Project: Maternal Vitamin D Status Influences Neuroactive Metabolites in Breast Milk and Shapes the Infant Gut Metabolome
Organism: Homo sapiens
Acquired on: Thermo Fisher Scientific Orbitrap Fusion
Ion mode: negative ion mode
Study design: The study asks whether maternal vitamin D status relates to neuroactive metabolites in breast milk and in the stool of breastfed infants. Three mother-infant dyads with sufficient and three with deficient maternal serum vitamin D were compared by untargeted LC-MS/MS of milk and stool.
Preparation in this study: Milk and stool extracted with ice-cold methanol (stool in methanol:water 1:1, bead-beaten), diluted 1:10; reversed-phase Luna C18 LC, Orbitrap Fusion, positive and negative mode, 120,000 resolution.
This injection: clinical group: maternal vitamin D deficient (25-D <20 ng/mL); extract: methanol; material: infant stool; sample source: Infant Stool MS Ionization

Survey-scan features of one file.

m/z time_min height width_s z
362.9831 36.52 3.1e4 14 -
174.9561 36.56 6.2e4 9 -
261.8510 36.57 4.2e4 104 -
239.9030 36.57 4.1e4 89 -
145.0506 36.57 4.0e4 5 -
285.9085 36.58 2.7e4 95 -
445.1900 36.60 3.3e4 37 -
305.8605 36.60 2.8e4 95 -
112.9855 36.62 6.5e4 5 -
427.1794 36.62 4.3e4 36 -
144.0666 36.65 8.2e4 8 -
129.0557 36.65 5.0e4 3 -
236.9295 36.66 9.0e4 104 -
145.0506 36.67 4.1e4 3 -
362.9827 36.68 2.5e4 8 -
174.9561 36.68 6.2e4 20 -
467.2108 36.70 5.1e4 38 -
112.9855 36.71 6.9e4 3 -
237.9303 36.71 3.8e4 102 -
178.9778 36.74 2.6e4 97 -
145.0506 36.75 4.4e4 5 -
362.9556 36.75 2.3e4 20 -
233.9308 36.75 1.3e5 109 -
143.9354 36.77 2.3e4 97 -
101.9409 36.80 3.7e4 79 -
498.7840 36.81 7.2e4 89 -
453.7861 36.81 2.1e4 82 -
116.0352 36.82 2.4e4 158 -
500.7845 36.82 2.1e4 85 -
112.9855 36.83 6.7e4 5 -
145.0506 36.85 4.3e4 6 -
383.1531 36.85 2.4e4 35 -
413.2001 36.86 5.3e4 38 -
350.8579 36.86 4.6e4 94 -
144.0666 36.87 8.0e4 5 -
232.0593 36.88 2.8e4 65 -
145.0506 36.92 4.0e4 4 -
145.0506 36.95 4.2e4 3 -
133.0506 36.99 2.5e4 107 -
144.0666 37.03 8.1e4 5 -
112.9855 37.03 7.2e4 6 -
131.0713 37.05 4.2e4 56 -
469.7811 37.06 5.0e4 85 -
145.0506 37.06 4.6e4 4 -
131.0349 37.09 2.3e4 132 -
144.0666 37.11 8.3e4 3 -
240.0567 37.12 2.9e4 84 -
144.0666 37.14 8.4e4 2 -
145.0506 37.14 5.0e4 5 -
174.9561 37.15 6.1e4 78 -
145.0506 37.19 4.2e4 3 -
420.8408 37.26 2.7e4 93 -
112.9855 37.29 7.2e4 29 -
145.0506 37.29 4.6e4 8 -
131.0713 37.29 4.3e4 11 -
304.6143 37.30 3.3e4 64 2
202.0715 37.32 2.1e4 4 -
135.9019 37.32 2.8e4 68 -
131.0713 37.34 4.1e4 4 -
146.9386 37.36 1.0e5 36 1
144.0666 37.36 8.7e4 2 -
162.9824 37.36 4.1e4 128 -
144.0666 37.39 8.9e4 8 -
145.0506 37.42 4.7e4 6 -
125.8731 37.44 3.2e4 39 -
145.0506 37.47 4.4e4 2 -
131.0713 37.52 4.3e4 5 -
144.0666 37.53 8.9e4 2 -
145.0506 37.53 4.6e4 2 -
162.9824 37.54 3.8e4 5 -
112.9855 37.56 6.7e4 3 -
145.0506 37.56 4.4e4 2 -
117.0192 37.57 9.4e4 28 -
144.0666 37.58 8.9e4 3 -
129.0557 37.59 8.0e4 59 -
207.8367 37.59 1.1e5 19 -
144.9918 37.60 2.5e4 228 -
144.0666 37.62 8.7e4 2 -
131.0713 37.62 4.1e4 3 -
145.0506 37.66 4.1e4 5 -
297.8270 37.66 3.7e4 75 -
342.8244 37.67 5.7e4 40 -
201.8022 37.67 3.6e4 9 -
217.8655 37.68 8.8e4 48 -
125.8731 37.68 5.5e4 19 -
131.0713 37.69 4.5e4 4 -
135.9019 37.69 4.4e4 17 -
127.8702 37.69 3.7e4 15 -
332.7958 37.69 2.2e4 10 -
129.0557 37.69 7.9e4 4 -
215.8685 37.70 1.3e5 58 1
144.0666 37.70 8.7e4 6 -
162.8391 37.70 6.1e4 10 -
160.8421 37.70 5.9e4 10 -
145.0506 37.70 4.8e4 7 -
157.8630 37.71 2.7e4 10 -
197.9024 37.71 2.7e4 14 -
125.8734 37.73 4.7e4 4 -
127.8702 37.73 2.9e4 4 -
135.9019 37.74 4.0e4 6 -
